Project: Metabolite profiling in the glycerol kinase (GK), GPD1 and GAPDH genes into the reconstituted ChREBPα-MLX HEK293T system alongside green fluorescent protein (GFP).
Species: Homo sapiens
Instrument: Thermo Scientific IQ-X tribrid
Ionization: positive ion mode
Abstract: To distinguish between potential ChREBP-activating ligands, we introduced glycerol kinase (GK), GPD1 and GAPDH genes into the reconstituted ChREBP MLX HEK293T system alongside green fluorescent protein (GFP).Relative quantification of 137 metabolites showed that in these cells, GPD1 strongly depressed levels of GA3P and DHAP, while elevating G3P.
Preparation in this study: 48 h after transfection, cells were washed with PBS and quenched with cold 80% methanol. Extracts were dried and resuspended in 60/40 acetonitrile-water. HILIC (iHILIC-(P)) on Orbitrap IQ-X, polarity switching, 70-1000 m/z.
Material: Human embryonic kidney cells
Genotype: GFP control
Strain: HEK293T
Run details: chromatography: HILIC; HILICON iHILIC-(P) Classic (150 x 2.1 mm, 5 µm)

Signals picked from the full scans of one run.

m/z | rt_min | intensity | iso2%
401.215 | 7.56 | 2.6e5 | -
87.055 | 7.58 | 6.3e5 | -
146.607 | 7.61 | 2.3e5 | -
85.028 | 7.63 | 2.7e5 | -
95.061 | 7.63 | 1.5e5 | -
92.037 | 7.63 | 1.4e5 | -
268.104 | 7.66 | 7.2e5 | -
185.033 | 7.66 | 7.0e5 | -
471.294 | 7.66 | 6.5e5 | -
436.139 | 7.66 | 5.8e5 | -
149.058 | 7.66 | 5.4e5 | -
70.065 | 7.66 | 4.8e5 | -
74.097 | 7.66 | 4.7e5 | -
182.081 | 7.66 | 4.3e5 | -
131.034 | 7.66 | 4.1e5 | -
171.077 | 7.68 | 4.1e5 | -
90.091 | 7.68 | 3.3e5 | -
686.099 | 7.70 | 7.0e5 | -
542.069 | 7.70 | 6.7e5 | -
428.038 | 7.70 | 3.1e5 | -
72.081 | 7.70 | 2.6e5 | -
208.170 | 7.70 | 2.2e5 | -
73.902 | 7.70 | 2.0e5 | -
73.903 | 7.70 | 1.4e5 | -
332.563 | 7.73 | 5.1e5 | -
136.062 | 7.73 | 4.2e5 | -
130.086 | 7.73 | 3.6e5 | -
132.083 | 7.73 | 3.4e5 | -
349.119 | 7.73 | 3.4e5 | -
134.081 | 7.73 | 2.6e5 | -
168.044 | 7.73 | 2.1e5 | -
100.112 | 7.73 | 1.9e5 | -
189.124 | 7.73 | 1.6e5 | -
249.054 | 7.73 | 1.5e5 | -
204.123 | 7.73 | 1.2e5 | -
473.121 | 7.75 | 3.7e5 | -
144.102 | 7.75 | 7.7e4 | -
202.181 | 7.75 | 6.1e4 | -
190.119 | 7.80 | 3.8e5 | -
405.210 | 7.80 | 3.6e5 | -
173.092 | 7.80 | 1.2e5 | -
246.145 | 7.80 | 9.2e4 | -
391.183 | 7.80 | 7.2e4 | -
345.214 | 7.80 | 6.8e4 | -
72.044 | 7.83 | 6.0e5 | -
116.034 | 7.83 | 5.5e5 | -
176.056 | 7.83 | 2.0e5 | -
242.078 | 7.83 | 1.7e5 | -
220.082 | 7.83 | 1.5e5 | -
91.052 | 7.83 | 1.1e5 | -
510.160 | 7.83 | 7.9e4 | -
158.046 | 7.83 | 7.5e4 | -
74.024 | 7.83 | 7.2e4 | -
269.108 | 7.83 | 4.4e4 | -
346.048 | 7.85 | 6.6e5 | -
88.039 | 7.85 | 5.2e5 | -
99.055 | 7.85 | 2.5e5 | -
115.050 | 7.85 | 9.3e4 | -
341.219 | 7.85 | 8.1e4 | -
469.072 | 7.85 | 7.6e4 | -
296.066 | 7.85 | 6.3e4 | -
238.093 | 7.85 | 5.3e4 | -
460.241 | 7.85 | 5.2e4 | -
179.064 | 7.85 | 4.6e4 | -
102.128 | 7.85 | 3.7e4 | -
470.145 | 7.88 | 7.1e5 | -
144.066 | 7.88 | 5.3e5 | -
951.157 | 7.88 | 3.0e5 | -
950.712 | 7.88 | 2.8e5 | -
105.068 | 7.88 | 2.7e5 | -
950.600 | 7.88 | 1.9e5 | -
329.194 | 7.88 | 1.8e5 | -
359.193 | 7.88 | 1.7e5 | -
80.050 | 7.88 | 1.7e5 | -
312.025 | 7.88 | 1.2e5 | -
98.060 | 7.88 | 1.2e5 | -
613.161 | 7.88 | 1.0e5 | -
401.215 | 7.88 | 9.1e4 | -
343.165 | 7.88 | 7.5e4 | -
70.037 | 7.88 | 6.8e4 | -
345.128 | 7.88 | 6.4e4 | -
188.176 | 7.88 | 6.1e4 | -
132.090 | 7.88 | 5.9e4 | -
229.097 | 7.88 | 5.7e4 | -
103.791 | 7.88 | 5.5e4 | -
149.024 | 7.88 | 4.6e4 | -
128.018 | 7.88 | 4.3e4 | -
352.092 | 7.88 | 4.2e4 | -
138.066 | 7.88 | 4.1e4 | -
166.098 | 7.88 | 3.8e4 | -
373.209 | 7.88 | 3.6e4 | -
127.050 | 7.88 | 3.6e4 | -
136.076 | 7.88 | 3.6e4 | -
275.053 | 7.90 | 5.4e5 | -
377.204 | 7.90 | 3.9e5 | -
950.823 | 7.90 | 3.9e5 | -
194.085 | 7.90 | 3.8e5 | -
361.102 | 7.90 | 3.7e5 | -
249.108 | 7.90 | 3.2e5 | -
315.159 | 7.90 | 2.6e5 | -
